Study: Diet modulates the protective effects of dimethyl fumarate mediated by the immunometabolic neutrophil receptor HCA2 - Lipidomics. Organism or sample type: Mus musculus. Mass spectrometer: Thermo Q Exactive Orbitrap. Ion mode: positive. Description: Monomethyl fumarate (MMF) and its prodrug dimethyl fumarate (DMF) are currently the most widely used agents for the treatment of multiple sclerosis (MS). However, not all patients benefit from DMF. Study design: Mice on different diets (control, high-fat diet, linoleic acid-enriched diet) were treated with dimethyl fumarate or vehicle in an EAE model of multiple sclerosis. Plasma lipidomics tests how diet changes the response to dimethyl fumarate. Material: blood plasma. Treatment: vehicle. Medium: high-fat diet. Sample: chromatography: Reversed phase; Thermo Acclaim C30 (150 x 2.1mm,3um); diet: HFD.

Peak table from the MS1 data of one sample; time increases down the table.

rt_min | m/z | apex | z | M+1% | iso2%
12.43 | 1465.123 | 1.3e6 | 1 | 89 | -
12.43 | 1552.172 | 8.7e5 | 1 | 87 | -
12.43 | 1634.245 | 7.2e5 | 1 | 102 | 61
12.43 | 605.550 | 4.6e5 | - | - | -
12.43 | 1618.209 | 4.1e5 | - | - | -
12.43 | 1564.169 | 3.3e5 | - | - | -
12.43 | 1616.201 | 2.9e5 | 1 | 89 | -
12.43 | 859.664 | 2.8e5 | - | - | -
12.43 | 1538.154 | 2.6e5 | - | - | -
12.43 | 1607.212 | 2.5e5 | - | - | -
12.43 | 907.577 | 2.2e5 | - | - | -
12.43 | 867.662 | 2.1e5 | - | - | -
12.48 | 984.706 | 4.6e6 | 1 | 57 | 21
12.48 | 774.542 | 4.0e6 | 1 | 52 | -
12.48 | 611.540 | 2.6e6 | 1 | 43 | -
12.48 | 850.629 | 2.6e6 | 1 | 43 | -
12.48 | 1590.183 | 2.0e6 | 1 | 106 | 50
12.48 | 1526.867 | 1.8e6 | 1 | 81 | 32
12.48 | 796.524 | 1.7e6 | 1 | 44 | -
12.48 | 876.588 | 1.6e6 | 1 | 49 | -
12.48 | 1464.893 | 1.4e6 | 1 | 83 | 72
12.48 | 2235.461 | 1.2e6 | - | - | -
12.48 | 1698.237 | 1.2e6 | 1 | 92 | 47
12.48 | 1634.145 | 1.1e6 | 1 | 104 | 53
12.48 | 1612.160 | 9.7e5 | 1 | 126 | 66
12.48 | 796.699 | 9.3e5 | 1 | 53 | -
12.48 | 897.680 | 9.0e5 | 1 | 49 | 23
12.48 | 1676.255 | 8.7e5 | 1 | 99 | 49
12.48 | 1548.172 | 8.6e5 | 1 | 98 | 49
12.48 | 1656.227 | 7.9e5 | 1 | 114 | -
12.48 | 1660.230 | 7.4e5 | 1 | 124 | -
12.48 | 1279.826 | 7.1e5 | - | - | -
12.48 | 864.509 | 6.5e5 | 1 | 43 | -
12.48 | 1006.685 | 6.3e5 | - | - | -
12.48 | 1193.741 | 5.5e5 | 2 | 142 | -
12.48 | 1638.250 | 5.3e5 | 1 | 128 | -
12.48 | 1515.877 | 5.0e5 | - | - | -
12.48 | 1594.858 | 4.9e5 | 1 | 102 | 37
12.48 | 896.678 | 4.3e5 | - | - | -
12.48 | 1574.153 | 4.2e5 | - | - | -
12.48 | 392.292 | 4.2e5 | - | - | -
12.48 | 1517.385 | 3.7e5 | - | - | -
12.48 | 1182.750 | 3.0e5 | - | - | -
12.48 | 888.645 | 2.8e5 | - | - | -
12.48 | 759.532 | 2.8e5 | - | - | -
12.48 | 1172.735 | 2.0e5 | - | - | -
12.48 | 1572.155 | 1.9e5 | - | - | -
12.54 | 928.602 | 4.8e6 | 1 | 61 | 19
12.54 | 725.164 | 1.3e6 | 1 | 57 | -
12.54 | 774.930 | 1.1e6 | 2 | 99 | -
12.54 | 945.591 | 5.3e5 | - | - | -
12.54 | 1527.370 | 4.7e5 | 1 | 82 | -
12.54 | 861.117 | 4.0e5 | - | - | -
12.54 | 932.498 | 3.5e5 | - | - | -
12.54 | 832.622 | 2.7e5 | - | - | -
12.54 | 873.617 | 2.5e5 | - | - | -
12.54 | 855.671 | 2.4e5 | - | - | -
12.54 | 1228.233 | 2.1e5 | - | - | -
12.59 | 503.108 | 9.8e5 | - | - | -
12.59 | 996.590 | 8.7e5 | 1 | 65 | -
12.59 | 1064.577 | 4.5e5 | - | - | -
12.59 | 743.197 | 4.1e5 | - | - | -
12.59 | 918.571 | 4.0e5 | - | - | -
12.59 | 704.559 | 3.5e5 | - | - | -
12.59 | 942.617 | 2.9e5 | - | - | -
12.59 | 888.601 | 2.6e5 | - | - | -
12.63 | 766.611 | 4.1e6 | 1 | 53 | 10
12.63 | 875.623 | 7.4e5 | - | - | -
12.69 | 807.635 | 9.0e6 | 1 | 48 | 13
12.69 | 870.635 | 3.5e6 | 1 | 53 | -
12.74 | 863.631 | 3.0e6 | - | - | -
12.74 | 1500.852 | 2.3e6 | 1 | 104 | 39
12.74 | 934.690 | 2.0e6 | 1 | 62 | -
12.74 | 761.922 | 1.7e6 | 2 | 79 | -
12.74 | 1438.880 | 1.6e6 | 1 | 87 | 72
12.74 | 588.533 | 1.3e6 | - | - | -
12.74 | 884.614 | 1.0e6 | 1 | 44 | -
12.74 | 1568.840 | 8.6e5 | 1 | 85 | -
12.74 | 1453.119 | 6.7e5 | - | - | -
12.74 | 804.590 | 4.3e5 | - | - | -
12.74 | 256.300 | 3.3e5 | - | - | -
12.74 | 1415.109 | 3.0e5 | - | - | -
12.74 | 1181.738 | 2.7e5 | - | - | -
12.80 | 575.504 | 9.0e6 | 1 | 41 | -
12.80 | 820.620 | 8.6e6 | 1 | 51 | -
12.80 | 781.621 | 8.2e6 | 1 | 47 | 13
12.80 | 610.541 | 6.9e6 | 1 | 46 | -
12.80 | 852.571 | 2.8e6 | 1 | 59 | -
12.80 | 842.603 | 1.8e6 | 1 | 45 | -
12.80 | 804.626 | 1.6e6 | 1 | 53 | -
12.80 | 780.591 | 9.5e5 | - | - | -
12.80 | 1156.727 | 6.4e5 | - | - | -
12.80 | 763.532 | 5.1e5 | - | - | -
12.80 | 1144.734 | 4.0e5 | - | - | -
12.85 | 1403.105 | 8.4e6 | 1 | 83 | 44
12.85 | 728.560 | 6.4e6 | 1 | 44 | 11
12.85 | 960.706 | 1.8e6 | 1 | 60 | -
12.85 | 716.596 | 1.8e6 | 1 | 48 | -
12.85 | 1413.124 | 9.4e5 | - | - | -
12.85 | 337.273 | 8.9e5 | - | - | -
12.85 | 1400.145 | 8.8e5 | 1 | 69 | -
12.85 | 800.559 | 8.8e5 | - | - | -
12.91 | 788.558 | 5.1e6 | 1 | 58 | -
12.91 | 826.571 | 5.1e6 | 1 | 50 | 17
12.91 | 1550.209 | 4.5e6 | 1 | 91 | 50
12.91 | 1572.191 | 3.8e6 | 1 | 75 | 63
12.91 | 613.556 | 3.6e6 | 1 | 48 | -
12.91 | 1542.183 | 2.6e6 | 1 | 134 | 58
12.91 | 796.584 | 2.0e6 | 1 | 62 | -
12.91 | 619.529 | 2.0e6 | - | - | -
12.91 | 872.613 | 1.6e6 | 1 | 46 | 19
12.91 | 1560.231 | 1.6e6 | 1 | 83 | 59
12.91 | 1516.168 | 1.6e6 | 1 | 98 | -
12.91 | 776.556 | 1.5e6 | 1 | 38 | -
12.91 | 751.526 | 1.5e6 | 1 | 45 | -
12.91 | 1564.162 | 1.5e6 | - | - | -
12.91 | 966.696 | 1.3e6 | - | - | -
12.91 | 1625.222 | 1.2e6 | 1 | 124 | -
12.91 | 1191.393 | 8.9e5 | 2 | 196 | -
12.91 | 1570.234 | 6.6e5 | - | - | -
12.91 | 869.562 | 5.9e5 | - | - | -
12.91 | 798.540 | 5.7e5 | - | - | -
12.91 | 1550.545 | 5.4e5 | - | - | -
12.91 | 1547.246 | 4.9e5 | - | - | -
12.91 | 1546.179 | 4.1e5 | - | - | -
12.91 | 1525.197 | 3.6e5 | - | - | -
12.91 | 872.569 | 2.9e5 | - | - | -
12.95 | 1204.403 | 3.9e6 | 2 | 146 | -
12.95 | 1452.174 | 3.2e6 | 1 | 87 | -
12.95 | 826.630 | 3.0e6 | 1 | 51 | -
12.95 | 1249.924 | 1.9e6 | 2 | 153 | -
12.95 | 1238.399 | 1.6e6 | 2 | 110 | -
12.95 | 1582.212 | 1.5e6 | 1 | 64 | 80
12.95 | 1599.718 | 1.5e6 | - | - | -
12.95 | 874.670 | 1.1e6 | 1 | 50 | -
12.95 | 1595.246 | 1.1e6 | 1 | 99 | -
12.95 | 1272.890 | 1.0e6 | - | - | -
12.95 | 1588.230 | 9.4e5 | - | - | -
12.95 | 1656.261 | 9.4e5 | - | - | -
12.95 | 1638.238 | 9.2e5 | - | - | -
12.95 | 847.666 | 9.0e5 | - | - | -
12.95 | 810.678 | 7.8e5 | - | - | -
12.95 | 1608.226 | 7.3e5 | - | - | -
12.95 | 1283.914 | 6.6e5 | 2 | 167 | -
12.95 | 1273.397 | 5.7e5 | - | - | -
12.95 | 1660.219 | 5.4e5 | - | - | -
12.95 | 1218.428 | 5.0e5 | - | - | -
12.95 | 1648.217 | 4.7e5 | - | - | -
12.95 | 846.672 | 3.0e5 | - | - | -
13.01 | 1599.289 | 6.5e6 | 1 | 139 | 94
13.01 | 788.678 | 4.1e6 | 1 | 45 | -
13.01 | 1215.931 | 3.9e6 | 2 | 145 | -
13.01 | 990.704 | 3.7e6 | 1 | 75 | 37
13.01 | 1666.194 | 3.0e6 | 1 | 87 | 54
13.01 | 1644.322 | 2.5e6 | 1 | 104 | 67
13.01 | 811.100 | 2.1e6 | 1 | 23 | -
13.01 | 1689.249 | 2.1e6 | 1 | 117 | 54
13.01 | 1227.455 | 1.8e6 | 2 | 166 | -
13.01 | 1622.765 | 1.5e6 | - | - | -
13.01 | 822.124 | 1.3e6 | - | - | -
13.01 | 1609.738 | 1.3e6 | 2 | 261 | -
13.01 | 799.607 | 1.2e6 | 2 | 90 | -
13.01 | 823.130 | 1.1e6 | - | - | -
13.01 | 1644.728 | 1.1e6 | - | - | -
13.01 | 1261.452 | 1.1e6 | 2 | 118 | -
13.01 | 812.750 | 1.0e6 | - | - | -
13.01 | 1193.412 | 7.1e5 | 2 | 147 | -
13.01 | 995.657 | 6.4e5 | - | - | -
13.01 | 1203.924 | 6.0e5 | - | - | -
13.01 | 1734.173 | 5.9e5 | - | - | -
13.01 | 1651.225 | 5.4e5 | - | - | -
13.01 | 1653.253 | 5.4e5 | - | - | -
13.01 | 1636.257 | 5.1e5 | - | - | -
13.01 | 848.615 | 4.3e5 | - | - | -
13.01 | 1307.387 | 2.8e5 | - | - | -
13.07 | 901.638 | 5.3e6 | 1 | 50 | 14
13.07 | 892.603 | 1.3e6 | 1 | 52 | -
13.07 | 849.621 | 1.0e6 | - | - | -
13.07 | 1318.411 | 7.6e5 | - | - | -
13.07 | 1454.116 | 5.1e5 | - | - | -
13.07 | 891.607 | 4.3e5 | - | - | -
13.07 | 918.623 | 4.1e5 | - | - | -
13.12 | 946.574 | 2.2e6 | 1 | 45 | -
13.12 | 895.577 | 1.4e6 | 1 | 55 | -
13.12 | 1014.562 | 1.3e6 | 1 | 41 | -
13.12 | 969.626 | 1.1e6 | 1 | 61 | -
13.12 | 742.611 | 9.6e5 | 1 | 50 | -
13.12 | 868.556 | 7.8e5 | - | - | -
13.12 | 1674.236 | 4.7e5 | - | - | -
13.12 | 870.560 | 4.4e5 | - | - | -
13.12 | 1150.535 | 3.4e5 | - | - | -
13.12 | 936.545 | 3.1e5 | - | - | -
13.12 | 963.566 | 2.8e5 | - | - | -
13.12 | 1105.606 | 2.5e5 | 1 | 94 | -
13.18 | 886.629 | 2.3e6 | 1 | 51 | 16
13.18 | 984.707 | 1.9e6 | 1 | 67 | 21
13.18 | 1479.137 | 1.7e6 | - | - | -
13.18 | 669.546 | 9.5e5 | - | - | -
13.18 | 1082.548 | 7.4e5 | - | - | -
13.18 | 1037.612 | 6.1e5 | - | - | -
